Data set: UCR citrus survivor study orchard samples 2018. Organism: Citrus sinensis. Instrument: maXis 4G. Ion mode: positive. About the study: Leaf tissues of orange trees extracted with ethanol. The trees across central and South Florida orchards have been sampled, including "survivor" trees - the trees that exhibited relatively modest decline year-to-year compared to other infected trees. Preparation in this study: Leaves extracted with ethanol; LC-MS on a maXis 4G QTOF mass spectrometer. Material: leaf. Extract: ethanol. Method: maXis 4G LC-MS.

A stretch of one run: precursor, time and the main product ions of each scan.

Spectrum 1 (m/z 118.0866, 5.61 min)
big peaks, above 20% of base peak: m/z 118.0857
small peaks, below 5%: m/z 76.9324

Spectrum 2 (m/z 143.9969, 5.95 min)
big peaks, above 20% of base peak: m/z 84.9586 122.0191
mid-size peaks, 5-20%: m/z 89.0573 99.0910 109.0694 112.1033 120.0230 139.0330 141.0203
small peaks, below 5%: m/z 115.0527

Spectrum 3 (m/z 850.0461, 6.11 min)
big peaks, above 20% of base peak: m/z 808.0032 809.0180 850.0542
mid-size peaks, 5-20%: m/z 211.9387 245.9344 515.9731 588.8178 673.2873 675.9840 720.8677

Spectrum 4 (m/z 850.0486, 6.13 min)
big peaks, above 20% of base peak: m/z 807.9987 808.9964
mid-size peaks, 5-20%: m/z 228.9067 245.9416 269.9016 299.9263 313.1352 319.9345 584.9008 850.0454

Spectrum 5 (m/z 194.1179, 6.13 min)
big peaks, above 20% of base peak: m/z 135.0429 194.1196
mid-size peaks, 5-20%: m/z 89.0542 121.0333 123.0429 124.9851 135.0034 141.9678 172.1013 175.0667

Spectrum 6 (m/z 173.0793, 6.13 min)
big peaks, above 20% of base peak: m/z 84.9580 88.0122 132.0012 150.0112 173.0814
mid-size peaks, 5-20%: m/z 100.9894 116.0091 119.0046 122.0179 150.9432

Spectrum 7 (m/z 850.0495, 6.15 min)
big peaks, above 20% of base peak: m/z 807.9944 809.0051 850.0464
mid-size peaks, 5-20%: m/z 135.0036 137.0553 334.9465 392.9396 618.4308 770.8651 778.9949

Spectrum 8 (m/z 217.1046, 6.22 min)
big peaks, above 20% of base peak: m/z 83.0531 217.1021
mid-size peaks, 5-20%: m/z 95.0480 113.9882 114.9674 131.0072 162.0079 169.9905 201.1121 211.0139

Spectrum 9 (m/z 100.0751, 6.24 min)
big peaks, above 20% of base peak: m/z 100.0755
mid-size peaks, 5-20%: m/z 86.0036 88.0228 93.0586 97.0093

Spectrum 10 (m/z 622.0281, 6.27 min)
big peaks, above 20% of base peak: m/z 622.0278
mid-size peaks, 5-20%: m/z 351.9541 415.9756 477.9927 540.0091
small peaks, below 5%: m/z 269.9359 290.9262 309.9507 331.9511 393.9679

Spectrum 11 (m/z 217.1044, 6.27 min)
big peaks, above 20% of base peak: m/z 217.1050
mid-size peaks, 5-20%: m/z 80.9501 84.9610 133.9258 137.0258 139.0754 140.9876 175.0022 193.1337 204.1217

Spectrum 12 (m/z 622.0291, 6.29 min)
big peaks, above 20% of base peak: m/z 622.0309
mid-size peaks, 5-20%: m/z 540.0042
small peaks, below 5%: m/z 212.9126 228.9144 247.9319 329.9576 331.9617 475.9973 477.9903 558.0114

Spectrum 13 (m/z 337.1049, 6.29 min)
big peaks, above 20% of base peak: m/z 337.1053
mid-size peaks, 5-20%: m/z 193.0804 207.1303 229.1081 229.9247 235.1700 272.9732 278.0690 288.1492 335.2144

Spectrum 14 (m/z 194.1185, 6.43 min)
big peaks, above 20% of base peak: m/z 194.1191
mid-size peaks, 5-20%: m/z 112.9921 116.1482 135.0012 135.0444 153.9739 167.0761 175.0971 189.0484
small peaks, below 5%: m/z 138.9550

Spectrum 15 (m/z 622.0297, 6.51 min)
big peaks, above 20% of base peak: m/z 622.0282
mid-size peaks, 5-20%: m/z 229.9239 540.0004
small peaks, below 5%: m/z 227.9305 241.9445 243.9382 245.9359 269.9361 289.9402 541.0154

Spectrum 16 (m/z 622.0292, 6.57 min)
big peaks, above 20% of base peak: m/z 622.0281
mid-size peaks, 5-20%: m/z 540.0132
small peaks, below 5%: m/z 212.9174 227.9194 229.9237 331.9530 351.9593 393.9825 475.9890 477.9807

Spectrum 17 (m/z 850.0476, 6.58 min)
big peaks, above 20% of base peak: m/z 431.9529 807.9926 850.0554
mid-size peaks, 5-20%: m/z 227.9377 244.1361 399.7345 408.0374 472.7408 676.9548 808.9872

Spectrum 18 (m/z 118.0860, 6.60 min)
big peaks, above 20% of base peak: m/z 118.0865
mid-size peaks, 5-20%: m/z 76.0424 105.5170

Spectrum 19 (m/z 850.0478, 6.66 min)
big peaks, above 20% of base peak: m/z 807.9999 808.9894 850.0447
mid-size peaks, 5-20%: m/z 123.0815 158.9607 192.9316 320.9164 564.0403 675.9756 807.9106

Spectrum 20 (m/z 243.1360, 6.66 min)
big peaks, above 20% of base peak: m/z 243.1385
mid-size peaks, 5-20%: m/z 109.1012 113.9670 116.9938 154.9870 165.1363 167.0706 177.9948 209.9721 230.9710

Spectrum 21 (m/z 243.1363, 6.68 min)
big peaks, above 20% of base peak: m/z 243.1356
mid-size peaks, 5-20%: m/z 218.0146 221.0158 229.1060
small peaks, below 5%: m/z 98.9766 126.8558 157.0568 186.1315 207.1052 224.2666

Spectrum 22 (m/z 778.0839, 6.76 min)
big peaks, above 20% of base peak: m/z 658.1039 693.9999
mid-size peaks, 5-20%: m/z 147.0022 195.0627 234.9637 236.9635 267.0139 442.9280 525.1143 659.8186

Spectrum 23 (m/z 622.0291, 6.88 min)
big peaks, above 20% of base peak: m/z 622.0287
mid-size peaks, 5-20%: m/z 269.9411 540.0093
small peaks, below 5%: m/z 186.9639 226.9095 331.9550 393.9745 415.9657 455.9849 478.0087

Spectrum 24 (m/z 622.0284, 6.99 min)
big peaks, above 20% of base peak: m/z 622.0323
mid-size peaks, 5-20%: m/z 227.9224 539.9977 558.0188
small peaks, below 5%: m/z 229.9272 246.9190 287.9608 353.9500 415.9572 477.9854

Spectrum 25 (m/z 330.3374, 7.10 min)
big peaks, above 20% of base peak: m/z 330.3389
mid-size peaks, 5-20%: m/z 125.0588 176.9888 271.0997 272.0013 299.0464 307.9699 311.2957 317.0571 320.9982

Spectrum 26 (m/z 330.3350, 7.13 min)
big peaks, above 20% of base peak: m/z 137.0580 151.9407 206.1111 330.3344
mid-size peaks, 5-20%: m/z 82.9417 91.9598 119.0804 226.9783 309.1223 328.3391

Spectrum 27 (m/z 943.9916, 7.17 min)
big peaks, above 20% of base peak: m/z 943.9926
mid-size peaks, 5-20%: m/z 166.0640 209.1131 247.1524 328.0652 391.0238 425.0023 534.9724 749.2137 897.6985

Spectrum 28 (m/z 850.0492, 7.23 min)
big peaks, above 20% of base peak: m/z 808.0002 809.0114 850.0383
mid-size peaks, 5-20%: m/z 248.1451 290.9255 299.9419 309.0073 339.9072 737.3423 767.0342

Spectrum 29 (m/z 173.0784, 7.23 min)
big peaks, above 20% of base peak: m/z 132.0043 150.0136 173.0766
mid-size peaks, 5-20%: m/z 80.9934 116.9731 125.9924 148.9528 153.9666 155.0895 163.0519

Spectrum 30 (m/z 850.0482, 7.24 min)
big peaks, above 20% of base peak: m/z 807.9993 809.0027
mid-size peaks, 5-20%: m/z 228.1308 258.8195 283.0315 341.1156 675.9766 688.6059 697.8558 810.0217
